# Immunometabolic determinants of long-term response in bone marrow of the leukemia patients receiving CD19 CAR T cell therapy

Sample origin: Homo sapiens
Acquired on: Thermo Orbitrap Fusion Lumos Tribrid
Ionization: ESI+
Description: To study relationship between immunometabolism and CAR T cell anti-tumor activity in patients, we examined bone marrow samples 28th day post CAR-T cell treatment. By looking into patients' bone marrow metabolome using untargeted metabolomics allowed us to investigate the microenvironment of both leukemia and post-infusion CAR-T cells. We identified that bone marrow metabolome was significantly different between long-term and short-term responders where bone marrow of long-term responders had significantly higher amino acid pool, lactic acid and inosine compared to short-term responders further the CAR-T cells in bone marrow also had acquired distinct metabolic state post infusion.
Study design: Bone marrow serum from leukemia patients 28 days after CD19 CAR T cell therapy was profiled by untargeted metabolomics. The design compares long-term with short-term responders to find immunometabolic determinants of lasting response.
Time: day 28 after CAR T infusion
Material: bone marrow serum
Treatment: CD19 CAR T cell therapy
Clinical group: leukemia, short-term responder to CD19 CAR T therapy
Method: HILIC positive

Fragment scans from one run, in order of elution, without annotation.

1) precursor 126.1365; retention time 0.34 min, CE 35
42.034, int 895; 49.021, int 403; 55.054, int 343; 57.070, int 594; 58.073, int 403; 62.088, int 999; 69.044, int 974; 70.048, int 553; 110.079, int 568; 111.087, int 786

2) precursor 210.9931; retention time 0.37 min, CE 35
41.038, int 453; 43.018, int 975; 55.054, int 689; 67.054, int 861; 80.989, int 274; 81.070, int 999; 83.085, int 397; 85.965, int 301; 91.054, int 367; 95.085, int 611

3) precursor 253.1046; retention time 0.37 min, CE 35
85.945, int 301; 127.956, int 497; 128.956, int 704; 145.966, int 653; 146.966, int 999; 164.977, int 300; 188.978, int 641; 205.987, int 274; 206.988, int 679; 253.104, int 476

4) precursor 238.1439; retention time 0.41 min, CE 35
44.049, int 180; 62.060, int 145; 72.044, int 129; 84.080, int 95; 91.054, int 130; 102.091, int 531; 109.064, int 101; 121.064, int 463; 149.096, int 999; 220.133, int 225

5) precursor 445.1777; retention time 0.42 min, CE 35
83.085, int 41; 201.046, int 473; 219.057, int 999; 245.072, int 814; 273.067, int 77; 291.078, int 159; 445.177, int 182

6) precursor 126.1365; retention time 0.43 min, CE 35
42.034, int 764; 54.017, int 478; 57.070, int 576; 62.089, int 772; 69.045, int 999; 70.048, int 720; 87.942, int 423; 87.971, int 452; 103.962, int 426; 110.079, int 920

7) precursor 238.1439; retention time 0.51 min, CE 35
44.049, int 105; 62.060, int 97; 87.044, int 105; 91.054, int 87; 102.091, int 522; 109.064, int 131; 121.064, int 346; 149.095, int 999; 175.098, int 150; 220.133, int 173

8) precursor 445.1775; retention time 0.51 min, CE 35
83.085, int 44; 201.046, int 412; 219.056, int 999; 245.072, int 762; 273.067, int 60; 291.078, int 132; 445.177, int 151

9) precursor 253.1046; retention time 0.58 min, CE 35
85.945, int 288; 86.945, int 324; 127.955, int 564; 128.956, int 618; 145.966, int 741; 146.966, int 999; 164.977, int 349; 188.977, int 621; 206.988, int 617; 253.104, int 451

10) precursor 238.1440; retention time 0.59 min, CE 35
44.049, int 113; 62.060, int 122; 72.044, int 114; 87.044, int 116; 102.091, int 683; 109.064, int 114; 121.064, int 423; 149.096, int 999; 220.133, int 183; 238.143, int 93

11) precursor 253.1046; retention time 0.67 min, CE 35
86.945, int 399; 127.956, int 592; 128.956, int 730; 145.966, int 711; 146.966, int 999; 164.977, int 257; 187.977, int 280; 188.977, int 636; 206.988, int 594; 253.104, int 401

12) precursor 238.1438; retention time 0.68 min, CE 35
44.049, int 209; 62.060, int 175; 72.044, int 161; 87.044, int 133; 91.054, int 132; 102.091, int 767; 109.065, int 135; 121.064, int 594; 149.096, int 999; 220.133, int 244

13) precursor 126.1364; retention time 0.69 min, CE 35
42.034, int 456; 53.038, int 296; 61.092, int 338; 62.088, int 999; 69.044, int 908; 70.048, int 741; 107.146, int 300; 108.145, int 350; 110.079, int 859; 111.087, int 725

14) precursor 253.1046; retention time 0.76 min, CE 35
85.945, int 291; 86.945, int 436; 127.956, int 664; 128.956, int 866; 145.966, int 822; 146.966, int 999; 164.977, int 313; 188.977, int 753; 206.988, int 536; 253.104, int 642

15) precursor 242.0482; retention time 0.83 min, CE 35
51.940, int 711; 67.054, int 648; 81.070, int 831; 95.085, int 592; 100.957, int 567; 109.101, int 829; 118.967, int 546; 177.972, int 773; 195.982, int 999; 218.998, int 547

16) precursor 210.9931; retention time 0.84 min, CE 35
52.916, int 346; 55.054, int 735; 67.054, int 803; 81.070, int 722; 88.968, int 358; 95.085, int 999; 104.001, int 335; 109.101, int 375; 187.220, int 380

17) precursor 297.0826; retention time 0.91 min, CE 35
61.010, int 67; 73.046, int 999; 75.026, int 58; 91.057, int 868; 114.073, int 510; 225.043, int 172; 227.022, int 57; 266.999, int 362; 281.050, int 46; 283.030, int 387

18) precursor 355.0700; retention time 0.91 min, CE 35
73.046, int 999; 74.046, int 164; 74.050, int 85; 91.057, int 464; 92.057, int 87; 92.060, int 48; 114.073, int 208; 253.104, int 54; 269.978, int 52; 286.009, int 124

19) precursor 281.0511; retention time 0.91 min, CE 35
55.018, int 616; 59.049, int 999; 73.047, int 633; 78.100, int 568; 95.085, int 853; 109.101, int 704

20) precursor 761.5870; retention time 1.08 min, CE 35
86.096, int 123; 124.999, int 85; 184.073, int 999; 185.076, int 159

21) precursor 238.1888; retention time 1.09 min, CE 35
50.936, int 262; 86.096, int 933; 87.099, int 999; 88.103, int 466; 190.110, int 276; 210.788, int 252; 219.063, int 262; 233.145, int 234

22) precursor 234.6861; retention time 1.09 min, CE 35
58.065, int 40; 86.096, int 999

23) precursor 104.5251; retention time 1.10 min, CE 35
44.049, int 310; 51.977, int 277; 58.006, int 270; 58.065, int 999; 60.080, int 491; 95.049, int 425

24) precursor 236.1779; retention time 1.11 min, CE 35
58.065, int 48; 86.096, int 999; 87.099, int 559

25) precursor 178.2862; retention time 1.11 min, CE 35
45.033, int 602; 50.914, int 348; 58.065, int 399; 65.892, int 301; 91.054, int 999; 101.903, int 298; 167.814, int 424

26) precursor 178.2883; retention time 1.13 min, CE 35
45.033, int 865; 91.054, int 999; 109.067, int 428; 167.035, int 448

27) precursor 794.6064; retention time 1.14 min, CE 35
86.096, int 120; 125.000, int 72; 184.073, int 999

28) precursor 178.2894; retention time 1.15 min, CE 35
45.033, int 705; 58.065, int 637; 88.021, int 469; 91.054, int 999

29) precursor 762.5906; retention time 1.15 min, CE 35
86.096, int 129; 125.000, int 81; 184.073, int 999; 185.077, int 237; 186.078, int 128; 762.593, int 52

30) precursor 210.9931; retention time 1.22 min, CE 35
43.018, int 323; 55.054, int 617; 57.070, int 396; 59.049, int 999; 67.054, int 506; 81.070, int 587; 93.070, int 316; 95.085, int 509; 179.021, int 290; 189.188, int 289

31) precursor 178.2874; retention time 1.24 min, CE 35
40.983, int 355; 45.033, int 435; 46.998, int 376; 65.038, int 628; 82.064, int 424; 91.054, int 999; 92.049, int 910; 94.065, int 409; 119.048, int 575; 137.071, int 696

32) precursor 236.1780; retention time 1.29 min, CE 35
58.065, int 54; 86.096, int 999; 87.099, int 549

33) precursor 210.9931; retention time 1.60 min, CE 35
43.018, int 999; 55.054, int 852; 64.083, int 303; 67.054, int 700; 69.070, int 330; 71.925, int 284; 81.070, int 726; 91.054, int 308; 127.941, int 264; 184.108, int 333

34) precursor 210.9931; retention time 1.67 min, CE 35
43.018, int 999; 55.054, int 988; 67.054, int 899; 69.070, int 620; 79.054, int 480; 81.070, int 874; 86.948, int 331; 95.085, int 757; 177.980, int 324; 198.782, int 327

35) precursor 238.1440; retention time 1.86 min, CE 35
44.049, int 156; 62.060, int 149; 72.044, int 152; 91.054, int 103; 102.091, int 658; 109.064, int 194; 121.064, int 522; 149.096, int 999; 175.099, int 88; 220.133, int 217

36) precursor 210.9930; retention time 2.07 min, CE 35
43.018, int 722; 43.936, int 251; 55.054, int 786; 67.054, int 660; 69.070, int 338; 79.054, int 385; 81.070, int 712; 95.085, int 999; 107.085, int 369; 157.842, int 373

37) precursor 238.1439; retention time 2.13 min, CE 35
44.049, int 154; 62.060, int 148; 70.065, int 96; 72.044, int 114; 102.091, int 591; 109.064, int 162; 121.064, int 469; 149.096, int 999; 220.133, int 199; 238.143, int 103

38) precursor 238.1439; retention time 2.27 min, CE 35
44.049, int 137; 62.060, int 148; 70.065, int 121; 72.044, int 93; 102.091, int 516; 109.064, int 135; 121.064, int 435; 149.096, int 999; 175.098, int 140; 220.133, int 178

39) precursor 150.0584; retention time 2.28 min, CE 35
43.018, int 68; 44.049, int 297; 86.060, int 999; 90.037, int 41

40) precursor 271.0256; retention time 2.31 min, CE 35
127.956, int 248; 144.982, int 999; 145.966, int 252; 162.993, int 280; 163.977, int 73; 169.978, int 93; 187.988, int 470; 205.999, int 152; 229.999, int 101; 248.009, int 83

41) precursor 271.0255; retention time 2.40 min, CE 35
127.956, int 261; 144.982, int 999; 145.966, int 280; 162.993, int 258; 163.977, int 79; 169.977, int 72; 187.988, int 465; 205.999, int 130; 229.999, int 98; 248.009, int 100

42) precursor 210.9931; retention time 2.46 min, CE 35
43.018, int 902; 55.054, int 966; 67.054, int 929; 69.070, int 677; 81.044, int 669; 81.070, int 548; 83.085, int 412; 93.069, int 400; 95.085, int 999; 109.101, int 426

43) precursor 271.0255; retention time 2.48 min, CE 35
127.956, int 254; 144.982, int 999; 145.966, int 280; 162.993, int 259; 163.977, int 72; 187.977, int 80; 187.988, int 406; 205.998, int 146; 229.998, int 93; 248.009, int 79

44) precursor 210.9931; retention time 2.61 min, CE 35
43.018, int 748; 55.054, int 899; 67.054, int 987; 69.070, int 400; 81.044, int 641; 81.069, int 856; 83.085, int 447; 95.085, int 999; 109.101, int 379; 188.933, int 369

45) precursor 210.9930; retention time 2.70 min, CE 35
41.038, int 421; 43.018, int 878; 55.054, int 775; 67.054, int 999; 69.070, int 614; 81.045, int 772; 81.070, int 754; 91.054, int 393; 95.085, int 800; 144.161, int 365

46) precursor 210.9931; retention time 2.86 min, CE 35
41.038, int 282; 43.018, int 709; 49.077, int 340; 55.054, int 566; 63.908, int 352; 81.044, int 999; 81.070, int 486; 91.054, int 500; 95.085, int 727

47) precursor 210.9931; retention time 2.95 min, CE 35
43.018, int 999; 55.054, int 666; 81.045, int 579; 81.070, int 567; 95.085, int 687; 126.895, int 394; 169.961, int 524; 203.923, int 499

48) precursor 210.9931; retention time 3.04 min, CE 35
43.018, int 510; 55.054, int 999; 67.054, int 568; 81.070, int 911; 123.830, int 556; 137.163, int 451; 193.133, int 494

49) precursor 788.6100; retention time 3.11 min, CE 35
86.096, int 115; 125.000, int 82; 184.073, int 999; 185.076, int 136; 186.078, int 50; 788.611, int 45

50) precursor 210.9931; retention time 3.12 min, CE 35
55.054, int 999; 65.043, int 503; 67.054, int 652; 86.946, int 580; 93.069, int 494; 95.085, int 781; 109.101, int 584; 175.015, int 518; 199.816, int 480; 205.855, int 505

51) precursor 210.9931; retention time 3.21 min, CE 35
43.018, int 648; 55.054, int 353; 67.054, int 999; 81.024, int 336; 81.070, int 605; 91.054, int 382; 95.085, int 439; 132.896, int 322; 151.985, int 336; 154.078, int 373

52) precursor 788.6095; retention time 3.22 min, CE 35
86.096, int 126; 124.999, int 82; 184.073, int 999; 185.076, int 139; 186.077, int 50; 788.612, int 44

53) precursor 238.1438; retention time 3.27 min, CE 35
62.060, int 159; 70.065, int 189; 87.044, int 130; 102.091, int 641; 109.065, int 140; 121.064, int 512; 149.096, int 999; 175.099, int 180; 220.133, int 153; 238.143, int 178

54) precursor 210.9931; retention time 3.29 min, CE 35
43.018, int 364; 46.955, int 321; 55.054, int 679; 67.054, int 999; 81.070, int 651; 95.085, int 490; 109.947, int 344

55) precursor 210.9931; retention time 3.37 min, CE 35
43.018, int 620; 55.054, int 959; 57.070, int 487; 67.054, int 715; 75.931, int 514; 79.054, int 460; 81.070, int 999; 93.070, int 469; 95.085, int 873; 167.125, int 541

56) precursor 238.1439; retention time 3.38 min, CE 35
44.049, int 159; 62.060, int 121; 72.044, int 150; 84.081, int 102; 102.091, int 552; 109.064, int 112; 121.064, int 412; 149.096, int 999; 175.099, int 108; 220.133, int 110

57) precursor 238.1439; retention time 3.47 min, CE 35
44.049, int 168; 70.065, int 139; 72.044, int 87; 84.080, int 81; 87.044, int 80; 102.091, int 541; 109.064, int 150; 121.064, int 408; 149.096, int 999; 220.133, int 156

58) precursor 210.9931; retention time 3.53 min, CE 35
43.018, int 650; 55.054, int 999; 57.070, int 447; 59.060, int 445; 67.054, int 745; 69.070, int 491; 81.070, int 669; 95.060, int 550; 95.085, int 698; 109.101, int 425

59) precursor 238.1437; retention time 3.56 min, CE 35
44.049, int 116; 62.060, int 140; 70.065, int 87; 72.044, int 175; 102.091, int 660; 109.064, int 171; 121.064, int 432; 149.096, int 999; 175.099, int 86; 220.133, int 153

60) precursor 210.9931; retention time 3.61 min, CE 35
43.018, int 484; 55.054, int 662; 59.049, int 314; 67.054, int 647; 69.070, int 361; 70.065, int 326; 79.054, int 414; 81.044, int 343; 81.070, int 999; 95.085, int 891
